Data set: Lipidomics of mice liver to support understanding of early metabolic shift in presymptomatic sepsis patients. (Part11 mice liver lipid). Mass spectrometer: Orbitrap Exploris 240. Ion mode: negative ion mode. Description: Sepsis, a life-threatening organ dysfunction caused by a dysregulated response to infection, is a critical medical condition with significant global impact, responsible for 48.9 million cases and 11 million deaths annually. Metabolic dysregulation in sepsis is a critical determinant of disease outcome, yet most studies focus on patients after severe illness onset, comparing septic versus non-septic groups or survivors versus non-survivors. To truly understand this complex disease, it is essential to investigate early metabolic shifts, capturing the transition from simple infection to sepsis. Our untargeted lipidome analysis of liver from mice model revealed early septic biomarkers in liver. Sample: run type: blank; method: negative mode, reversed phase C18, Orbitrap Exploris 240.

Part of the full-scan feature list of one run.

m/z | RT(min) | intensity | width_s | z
444.939 | 20.92 | 8.6e4 | 7 | -
857.777 | 20.92 | 6.7e4 | 16 | -
231.932 | 20.93 | 2.5e5 | 225 | -
731.833 | 20.93 | 1.3e5 | 93 | -
367.906 | 20.95 | 3.1e5 | 183 | -
299.919 | 20.95 | 1.4e5 | 187 | -
571.868 | 20.95 | 1.2e5 | 33 | -
502.850 | 20.95 | 1.0e5 | 185 | -
493.852 | 20.95 | 7.8e4 | 35 | -
543.846 | 20.95 | 5.4e4 | 100 | -
629.827 | 20.96 | 7.2e4 | 24 | -
701.808 | 20.96 | 6.5e4 | 5 | -
205.840 | 20.96 | 5.7e4 | 11 | -
790.774 | 20.96 | 5.5e4 | 11 | -
696.782 | 20.96 | 5.3e4 | 31 | -
578.869 | 20.97 | 5.2e5 | 85 | 1
537.901 | 20.97 | 2.5e5 | 91 | -
605.888 | 20.97 | 2.4e5 | 95 | -
503.881 | 20.97 | 2.3e5 | 85 | -
636.827 | 20.97 | 2.1e5 | 98 | -
435.894 | 20.97 | 2.0e5 | 159 | -
673.875 | 20.97 | 1.9e5 | 89 | -
376.903 | 20.97 | 1.5e5 | 153 | -
570.837 | 20.97 | 1.2e5 | 130 | -
840.789 | 20.97 | 1.2e5 | 10 | -
512.927 | 20.97 | 7.1e4 | 30 | -
765.803 | 20.97 | 6.1e4 | 7 | -
543.873 | 20.97 | 5.7e4 | 30 | -
306.919 | 20.98 | 6.0e5 | 223 | -
510.881 | 20.98 | 5.3e5 | 105 | -
442.894 | 20.98 | 4.9e5 | 110 | -
308.916 | 20.98 | 2.4e5 | 120 | -
512.878 | 20.98 | 2.0e5 | 37 | -
201.071 | 20.98 | 1.6e5 | 8 | -
704.814 | 20.98 | 1.6e5 | 78 | -
444.891 | 20.98 | 1.6e5 | 102 | -
741.861 | 20.98 | 1.5e5 | 56 | -
772.802 | 20.98 | 1.3e5 | 14 | 1
385.938 | 20.98 | 1.2e5 | 8 | -
706.811 | 20.98 | 1.1e5 | 28 | -
639.856 | 20.98 | 1.0e5 | 16 | -
707.844 | 20.98 | 9.6e4 | 8 | -
908.774 | 20.98 | 9.1e4 | 8 | 1
420.898 | 20.98 | 8.0e4 | 6 | -
945.821 | 20.98 | 6.7e4 | 9 | -
664.827 | 20.98 | 5.9e4 | 19 | -
697.815 | 20.98 | 5.8e4 | 11 | -
646.856 | 20.99 | 4.9e5 | 58 | 1
714.843 | 20.99 | 4.3e5 | 17 | 1
782.831 | 20.99 | 4.1e5 | 6 | -
374.906 | 20.99 | 4.0e5 | 200 | -
918.805 | 20.99 | 2.0e5 | 5 | 1
594.842 | 20.99 | 1.6e5 | 93 | -
352.911 | 20.99 | 1.5e5 | 6 | -
526.854 | 20.99 | 1.5e5 | 77 | -
784.830 | 20.99 | 1.4e5 | 7 | -
624.860 | 20.99 | 1.3e5 | 5 | -
556.874 | 20.99 | 1.2e5 | 6 | -
402.885 | 20.99 | 1.2e5 | 7 | -
488.886 | 20.99 | 1.1e5 | 3 | -
692.849 | 20.99 | 1.1e5 | 8 | -
893.806 | 20.99 | 1.0e5 | 7 | -
1004.770 | 20.99 | 1.0e5 | 8 | -
454.927 | 20.99 | 9.2e4 | 6 | -
626.859 | 20.99 | 8.6e4 | 5 | -
354.909 | 20.99 | 7.9e4 | 4 | -
898.808 | 20.99 | 7.8e4 | 4 | -
842.788 | 20.99 | 7.7e4 | 6 | -
202.079 | 21.00 | 1.4e6 | 8 | 1
634.890 | 21.00 | 5.0e5 | 7 | 1
430.928 | 21.00 | 4.8e5 | 8 | 1
702.877 | 21.00 | 4.2e5 | 7 | 1
770.864 | 21.00 | 3.1e5 | 6 | 1
838.853 | 21.00 | 2.7e5 | 5 | -
850.818 | 21.00 | 2.7e5 | 6 | 1
363.942 | 21.00 | 2.5e5 | 7 | -
986.792 | 21.00 | 1.7e5 | 5 | -
711.838 | 21.00 | 1.6e5 | 7 | -
906.839 | 21.00 | 1.5e5 | 7 | -
203.074 | 21.00 | 1.4e5 | 9 | -
1132.798 | 21.00 | 1.3e5 | 5 | -
974.827 | 21.00 | 1.2e5 | 6 | -
719.860 | 21.00 | 1.2e5 | 7 | -
915.799 | 21.00 | 1.2e5 | 5 | -
896.810 | 21.00 | 1.2e5 | 5 | -
855.833 | 21.00 | 9.4e4 | 7 | -
284.924 | 21.00 | 8.7e4 | 5 | -
475.886 | 21.00 | 8.1e4 | 12 | -
732.818 | 21.00 | 7.3e4 | 7 | -
810.839 | 21.00 | 7.0e4 | 5 | -
558.871 | 21.00 | 6.1e4 | 3 | -
316.948 | 21.01 | 2.7e6 | 8 | 1
248.960 | 21.01 | 2.7e6 | 68 | 1
520.910 | 21.01 | 1.9e6 | 7 | 1
724.872 | 21.01 | 1.1e6 | 6 | 1
792.860 | 21.01 | 8.3e5 | 5 | 1
235.926 | 21.01 | 7.3e5 | 7 | -
740.846 | 21.01 | 6.2e5 | 5 | -
672.859 | 21.01 | 5.8e5 | 5 | -
860.847 | 21.01 | 5.5e5 | 6 | 1
